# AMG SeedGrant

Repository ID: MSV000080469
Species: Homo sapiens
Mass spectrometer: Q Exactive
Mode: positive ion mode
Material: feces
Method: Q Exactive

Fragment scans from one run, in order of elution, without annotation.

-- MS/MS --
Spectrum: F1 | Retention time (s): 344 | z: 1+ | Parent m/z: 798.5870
#Product m/z;I(rel) %
309.2571;11
337.2522;5
355.2628;19
373.2734;42
391.2839;100
408.3103;9

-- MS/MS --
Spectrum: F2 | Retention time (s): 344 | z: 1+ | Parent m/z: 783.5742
#Product m/z;I(rel) %
135.1169;3
145.1011;5
147.1169;2
149.1323;2
161.1322;2
215.1788;4
247.1686;2
309.2572;35
310.2605;16
311.2648;7
319.2418;3
321.2553;2
337.2522;18
338.2559;6
339.2669;10
355.2628;60
356.2660;20
357.2774;69
373.2734;100
374.2767;36
375.2826;30
391.2839;82
392.2873;31
393.2901;17

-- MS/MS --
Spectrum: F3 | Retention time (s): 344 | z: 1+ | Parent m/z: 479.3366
#Product m/z;I(rel) %
81.0705;33
85.0658;12
89.0604;7
93.0706;14
95.0860;40
99.0809;39
109.1016;24
111.0447;14
113.0964;23
121.1019;20
133.1016;16
137.0603;15
161.1330;21
163.1482;12
171.1170;7
171.1385;20
173.0215;12
185.1330;18
187.1486;14
203.1435;16
204.1839;7
221.1537;34
223.1697;20
229.1584;12
239.1644;13
289.2165;7
313.2165;13
315.2325;8
327.2324;13
331.2641;16
342.2371;13
407.2947;27
425.3048;39
443.3166;68
461.3274;82
479.3382;100

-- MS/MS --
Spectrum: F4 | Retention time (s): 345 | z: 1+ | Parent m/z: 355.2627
#Product m/z;I(rel) %
107.0858;1
145.1012;12
147.1168;2
149.1324;5
159.1166;1
161.1320;2
163.1478;1
199.1475;2
201.1639;2
213.1638;2
215.1796;2
227.1432;1
245.1534;3
259.1694;2
309.2573;57
319.2422;2
337.2521;13
355.2629;100

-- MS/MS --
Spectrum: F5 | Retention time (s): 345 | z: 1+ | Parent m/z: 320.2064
#Product m/z;I(rel) %
81.0704;23
123.1170;100
183.1379;15
243.1589;48

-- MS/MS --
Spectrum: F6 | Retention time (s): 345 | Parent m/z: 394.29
#Product m/z;I(rel) %
145.1011;6
146.1045;9
147.1076;3
149.1332;3
150.1357;4
214.1666;2
216.1831;4
217.1865;2
309.2581;3
310.2606;57
311.2641;11
312.2675;64
320.2448;4
322.2519;5
330.2784;4
338.2559;13
340.2621;25
356.2662;30
358.2722;99
374.2769;13
376.2827;100
394.2933;19

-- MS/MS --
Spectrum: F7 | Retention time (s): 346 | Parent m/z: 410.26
#Product m/z;I(rel) %
145.0989;3
146.1029;2
171.1379;11
172.1412;7
215.1766;2
309.2571;10
310.2605;5
311.2641;29
321.2483;3
337.2535;5
339.2592;12
355.2629;18
356.2644;4
357.2695;43
373.2730;5
374.2758;3
375.2799;72
392.2467;92
392.7484;18
393.2905;44
401.2522;100
401.7542;17
410.2574;74

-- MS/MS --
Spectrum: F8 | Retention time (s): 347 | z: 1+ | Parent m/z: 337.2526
#Product m/z;I(rel) %
81.0693;1
95.0848;2
107.0858;2
109.1013;1
119.0844;1
121.1014;1
131.0855;2
133.1010;1
135.1169;1
145.1011;2
147.1167;2
149.1324;1
159.1167;2
171.1165;1
199.1479;2
201.1636;2
209.1323;5
211.1478;2
213.1633;2
215.1794;2
223.1478;2
225.1634;3
227.1429;5
227.1779;2
229.1585;2
237.1636;2
243.1738;1
253.1950;1
255.1740;8
263.1787;1
281.1894;2
293.2259;3
295.2051;2
309.2570;17
319.2416;20
337.2523;100

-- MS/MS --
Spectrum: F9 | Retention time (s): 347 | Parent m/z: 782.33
#Product m/z;I(rel) %
145.1011;6
146.1042;2
149.1324;3
215.1787;3
255.1740;2
309.2572;48
310.2606;43
319.2408;3
320.2450;3
328.2709;2
337.2524;14
338.2554;16
355.2628;56
356.2661;51
373.2734;98
374.2767;100
391.2838;84
392.2872;79

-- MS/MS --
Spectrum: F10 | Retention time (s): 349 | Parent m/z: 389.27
#Product m/z;I(rel) %
145.1010;6
147.1167;14
161.1323;2
165.1273;4
199.1478;2
211.1480;2
213.1634;3
307.2417;6
325.2523;74
335.2365;9
353.2471;25
371.2578;100
389.2678;6

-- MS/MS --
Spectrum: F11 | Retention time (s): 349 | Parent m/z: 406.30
#Product m/z;I(rel) %
147.1166;4
149.1324;2
307.2412;3
325.2522;37
335.2365;4
353.2470;13
371.2576;100
389.2681;44
406.2948;3

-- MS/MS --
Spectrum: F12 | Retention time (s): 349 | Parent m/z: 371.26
#Product m/z;I(rel) %
133.1010;2
145.1010;12
147.1165;33
159.1165;3
161.1321;5
165.1271;7
197.1321;3
199.1477;5
211.1477;4
213.1633;4
229.1581;2
243.1374;3
245.1531;2
307.2413;12
317.2258;2
325.2519;100
335.2360;13
353.2467;27
371.2573;69

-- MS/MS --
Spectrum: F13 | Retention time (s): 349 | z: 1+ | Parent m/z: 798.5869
#Product m/z;I(rel) %
309.2572;11
337.2515;5
355.2627;20
373.2733;42
390.2716;3
391.2838;100
408.3098;10

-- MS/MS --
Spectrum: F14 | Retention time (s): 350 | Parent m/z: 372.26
#Product m/z;I(rel) %
145.1011;6
146.1044;4
147.1167;15
148.1200;13
162.1356;2
165.1273;4
166.1307;3
200.1515;3
212.1514;3
308.2449;11
318.2292;3
325.2521;4
326.2556;100
336.2398;12
354.2504;27
372.2610;76

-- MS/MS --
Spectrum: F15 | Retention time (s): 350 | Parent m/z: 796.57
#Product m/z;I(rel) %
309.2570;9
325.2520;17
337.2523;3
353.2470;7
355.2628;13
371.2577;90
372.2622;3
373.2730;28
389.2682;100
390.2724;3
391.2835;57
406.2947;61
408.3089;5

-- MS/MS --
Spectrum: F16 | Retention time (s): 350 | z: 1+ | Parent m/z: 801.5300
#Product m/z;I(rel) %
411.2503;100
412.2534;12
413.2652;88
801.5256;3

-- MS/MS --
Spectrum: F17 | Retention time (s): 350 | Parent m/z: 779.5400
#Product m/z;I(rel) %
145.1011;5
147.1167;2
171.1380;2
309.2570;43
319.2415;3
325.2521;13
326.2554;8
327.2613;5
337.2520;15
353.2472;4
354.2498;3
355.2626;52
371.2577;32
372.2611;22
373.2727;100
389.2680;13
390.2714;9
391.2834;84

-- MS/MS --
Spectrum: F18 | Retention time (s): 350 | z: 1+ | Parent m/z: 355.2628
#Product m/z;I(rel) %
107.0856;1
109.1012;1
145.1011;9
147.1167;2
149.1324;5
159.1174;1
161.1324;1
163.1482;2
199.1482;2
201.1638;2
213.1632;2
215.1798;2
227.1786;1
245.1535;4
259.1685;2
309.2573;55
319.2422;2
337.2521;12
355.2628;100

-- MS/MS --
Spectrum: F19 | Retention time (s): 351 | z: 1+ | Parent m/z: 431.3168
#Product m/z;I(rel) %
97.1001;5
119.0841;2
133.0648;27
143.1066;4
145.1010;3
151.0754;3
157.1014;2
159.1170;3
197.1323;3
225.1634;3
235.1686;2
239.1791;2
251.1788;3
253.1947;9
269.1896;3
279.1225;4
279.2108;2
287.1999;5
297.1328;2
301.2165;2
313.2156;4
341.2472;2
353.2467;2
377.2834;10
395.2940;89
413.3047;100
431.3166;16

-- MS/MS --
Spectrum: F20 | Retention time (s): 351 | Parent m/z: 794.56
#Product m/z;I(rel) %
325.2522;15
353.2469;7
371.2578;82
389.2683;100
406.2949;62

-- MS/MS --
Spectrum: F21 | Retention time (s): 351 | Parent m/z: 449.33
#Product m/z;I(rel) %
97.1003;4
143.1066;5
197.1326;2
213.1634;4
231.1745;3
233.1535;3
239.1791;2
253.1949;7
279.2096;2
325.2523;6
353.2480;4
371.2576;15
372.2622;2
377.2835;4
389.2683;6
395.2942;71
413.3048;100
431.3161;16

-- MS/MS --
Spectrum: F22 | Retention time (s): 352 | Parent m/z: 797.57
#Product m/z;I(rel) %
309.2569;9
310.2602;7
325.2522;16
326.2554;14
337.2533;3
338.2558;3
353.2465;5
354.2513;5
355.2628;12
356.2662;12
371.2577;82
372.2611;83
373.2721;30
374.2764;24
389.2681;98
390.2716;100
391.2832;58
392.2868;57
406.2949;61
407.2982;60
408.3058;7
409.3128;5
447.3460;3

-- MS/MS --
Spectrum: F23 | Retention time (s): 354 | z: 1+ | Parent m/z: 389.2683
#Product m/z;I(rel) %
145.1011;5
147.1167;15
161.1320;3
165.1272;4
199.1481;3
211.1489;3
213.1632;2
307.2415;7
325.2522;77
335.2363;11
353.2470;28
371.2577;100
389.2681;6

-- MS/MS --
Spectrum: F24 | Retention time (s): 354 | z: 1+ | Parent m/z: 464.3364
#Product m/z;I(rel) %
97.1003;2
143.1067;2
229.1586;3
251.1795;3
267.1737;3
269.1895;3
285.1841;4
295.2052;4
375.2681;2
393.2785;17
411.2890;100
429.2997;64
447.3098;13
464.3374;24

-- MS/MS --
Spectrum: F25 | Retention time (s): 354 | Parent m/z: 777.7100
#Product m/z;I(rel) %
147.1167;3
307.2411;2
325.2521;31
335.2365;4
353.2472;12
371.2577;100
389.2681;40

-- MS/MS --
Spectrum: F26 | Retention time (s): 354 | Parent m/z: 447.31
#Product m/z;I(rel) %
97.1015;4
143.1065;2
229.1588;4
251.1791;5
267.1731;2
269.1895;5
295.2051;5
341.2472;5
365.2858;2
375.2679;3
393.2786;17
411.2890;100
429.3000;23

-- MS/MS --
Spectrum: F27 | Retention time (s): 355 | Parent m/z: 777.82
#Product m/z;I(rel) %
147.1167;3
325.2522;31
335.2364;5
353.2471;13
371.2577;100
372.2610;2
389.2682;38

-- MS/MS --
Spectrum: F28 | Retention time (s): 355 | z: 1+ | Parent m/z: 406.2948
#Product m/z;I(rel) %
147.1168;3
149.1325;8
307.2416;2
325.2523;36
329.1953;2
335.2364;5
353.2473;13
371.2578;100
389.2682;42
406.2950;4

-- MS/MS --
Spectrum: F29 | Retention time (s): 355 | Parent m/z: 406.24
#Product m/z;I(rel) %
147.1167;4
149.1325;10
307.2418;2
325.2522;35
329.1948;3
335.2364;4
353.2471;13
371.2578;100
389.2682;48

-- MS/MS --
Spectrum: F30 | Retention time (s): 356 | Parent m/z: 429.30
#Product m/z;I(rel) %
95.0861;2
97.1016;3
109.1014;2
251.1793;4
267.1738;2
269.1897;4
285.1844;3
295.2061;2
341.2471;4
375.2650;2
393.2782;16
411.2888;100
429.2996;25

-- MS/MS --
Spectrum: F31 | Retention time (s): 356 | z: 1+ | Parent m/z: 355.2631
#Product m/z;I(rel) %
81.0705;1
93.0703;1
95.0859;1
105.0701;1
107.0858;1
109.1014;1
119.0855;1
121.1013;1
131.0852;1
133.1010;1
135.1170;1
145.1011;5
147.1168;2
149.1323;2
159.1167;2
161.1322;1
163.1480;1
173.1330;1
175.1481;1
185.1322;1
199.1479;2
201.1631;1
213.1633;2
215.1794;1
227.1429;1
227.1792;6
241.1947;2
245.1534;2
247.1690;1
259.1689;1
267.2101;1
285.2210;2
309.2571;21
319.2417;4
337.2520;17
355.2628;100

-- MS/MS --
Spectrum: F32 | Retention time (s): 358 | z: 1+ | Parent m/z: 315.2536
#Product m/z;I(rel) %
79.0548;4
81.0704;20
83.0861;4
85.0646;2
93.0704;5
95.0860;22
97.1016;6
107.0859;8
109.1012;15
113.0962;5
121.1011;8
123.1170;12
125.0962;5
133.1013;4
135.1166;10
137.1325;8
139.1115;7
147.1168;9
149.1325;5
165.1272;4
173.1179;2
173.1325;4
177.1275;3
177.1640;6
185.1171;5
203.1270;6
209.1531;3
243.2107;7
261.2206;17
279.2316;100
297.2427;16

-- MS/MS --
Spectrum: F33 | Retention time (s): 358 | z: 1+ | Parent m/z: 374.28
#Product m/z;I(rel) %
145.1012;5
146.1045;4
200.1517;3
214.1670;3
228.1824;3
262.1886;3
310.2606;33
320.2448;6
328.2701;2
338.2555;28
356.2661;100
374.2766;47

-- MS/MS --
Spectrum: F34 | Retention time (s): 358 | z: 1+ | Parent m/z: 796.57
#Product m/z;I(rel) %
81.0340;5
81.0705;2
85.1019;2
89.0602;15
133.0860;8
143.0339;6
145.0495;5
177.1115;4
206.9955;5
225.0067;16
229.2160;6
309.2574;7
325.2526;13
337.2520;2
353.2472;7
355.2627;13
357.0849;5
371.2580;74
372.2612;2
373.2737;28
389.2681;100
390.2726;4
391.2314;2
391.2835;58
406.2951;61
408.3091;4

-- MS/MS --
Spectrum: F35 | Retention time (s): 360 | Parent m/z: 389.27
#Product m/z;I(rel) %
145.1011;5
147.1167;12
161.1323;2
165.1274;3
199.1476;2
211.1474;2
213.1639;2
264.0864;2
307.2413;6
325.2522;66
335.2364;9
353.2469;24
371.2576;100
389.2682;6

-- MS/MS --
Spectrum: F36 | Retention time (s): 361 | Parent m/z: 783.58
#Product m/z;I(rel) %
89.0600;3
105.0696;2
145.1012;3
147.1169;3
149.1328;3
161.1322;2
309.2574;39
319.2426;4
325.2525;3
326.2564;4
327.2634;3
337.2522;18
355.2630;58
357.2787;19
371.2583;11
372.2609;15
373.2731;100
389.2693;4
390.2710;8
391.2837;87

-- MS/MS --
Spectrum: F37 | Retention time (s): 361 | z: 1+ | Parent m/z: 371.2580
#Product m/z;I(rel) %
145.1012;11
147.1167;26
159.1166;3
161.1323;4
165.1275;6
197.1325;3
199.1480;4
211.1478;4
213.1640;3
229.1589;3
243.1378;3
245.1534;2
268.2633;19
307.2417;10
317.2250;2
325.2522;100
335.2365;15
353.2473;31
371.2578;76

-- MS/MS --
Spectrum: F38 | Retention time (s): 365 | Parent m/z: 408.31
#Product m/z;I(rel) %
213.1635;3
319.2417;5
337.2521;30
355.2628;100
373.2733;62
391.2816;3
408.3104;33

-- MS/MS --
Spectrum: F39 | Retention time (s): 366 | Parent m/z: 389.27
#Product m/z;I(rel) %
145.1011;6
147.1167;13
161.1323;2
165.1274;4
192.1018;5
199.1483;2
211.1481;3
213.1631;3
218.0808;3
220.0966;6
264.0864;10
307.2412;7
325.2523;74
335.2365;10
343.1654;3
353.2472;27
371.2578;100
389.2682;8

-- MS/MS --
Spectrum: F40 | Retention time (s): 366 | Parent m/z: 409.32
#Product m/z;I(rel) %
320.2450;5
338.2556;30
355.2628;2
356.2662;100
374.2767;58
